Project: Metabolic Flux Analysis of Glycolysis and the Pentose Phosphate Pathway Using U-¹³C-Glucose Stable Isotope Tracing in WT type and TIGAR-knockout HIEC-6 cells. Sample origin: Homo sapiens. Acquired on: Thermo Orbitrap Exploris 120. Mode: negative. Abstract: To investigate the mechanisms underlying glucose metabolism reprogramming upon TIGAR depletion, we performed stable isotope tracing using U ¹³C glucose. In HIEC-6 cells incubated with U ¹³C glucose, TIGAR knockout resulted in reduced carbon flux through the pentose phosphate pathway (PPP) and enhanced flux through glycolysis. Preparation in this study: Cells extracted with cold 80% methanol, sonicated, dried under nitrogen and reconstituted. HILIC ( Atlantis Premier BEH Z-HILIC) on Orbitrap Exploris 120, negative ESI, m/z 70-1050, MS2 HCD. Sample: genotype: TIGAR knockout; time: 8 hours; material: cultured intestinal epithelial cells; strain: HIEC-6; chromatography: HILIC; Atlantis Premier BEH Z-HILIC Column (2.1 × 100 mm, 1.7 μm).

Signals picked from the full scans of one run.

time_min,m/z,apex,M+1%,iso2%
5.32,314.1189,5.3e5,-,-
5.32,106.0695,3.8e5,-,-
5.32,132.9235,3.6e5,-,-
5.32,373.0076,3.6e5,-,-
5.32,83.9308,2.7e5,-,-
5.32,331.0551,2.6e5,-,-
5.32,112.0121,2.5e5,-,-
5.32,552.9895,2.3e5,-,-
5.32,555.9945,2.3e5,-,-
5.32,137.9865,2.1e5,-,-
5.32,253.9875,1.9e5,-,-
5.32,142.9442,1.7e5,-,-
5.32,74.0247,1.7e5,-,-
5.33,215.9606,1.8e6,7,27
5.33,191.0197,1.7e6,8,-
5.33,84.9387,1.6e6,-,-
5.33,98.9392,1.6e6,-,-
5.33,132.0488,1.5e6,-,-
5.33,98.0248,1.5e6,6,22
5.33,104.0628,1.5e6,-,-
5.33,201.9813,1.5e6,9,29
5.33,201.0710,1.5e6,18,13
5.33,246.9712,1.4e6,-,-
5.33,337.0630,1.3e6,16,12
5.33,166.9603,1.2e6,-,-
5.33,262.9846,1.2e6,9,26
5.33,352.0232,1.2e6,22,-
5.33,105.0661,1.1e6,-,-
5.33,102.9320,1.0e6,-,-
5.33,86.9543,1.0e6,-,-
5.33,140.9843,9.1e5,-,-
5.33,228.9607,7.2e5,-,-
5.33,163.9657,5.8e5,-,-
5.33,359.0449,5.7e5,24,-
5.33,138.9493,5.5e5,-,-
5.33,168.9702,5.1e5,-,-
5.33,209.9500,5.0e5,-,-
5.33,133.0521,4.5e5,-,-
5.33,113.9263,4.0e5,-,-
5.33,323.9485,3.9e5,-,-
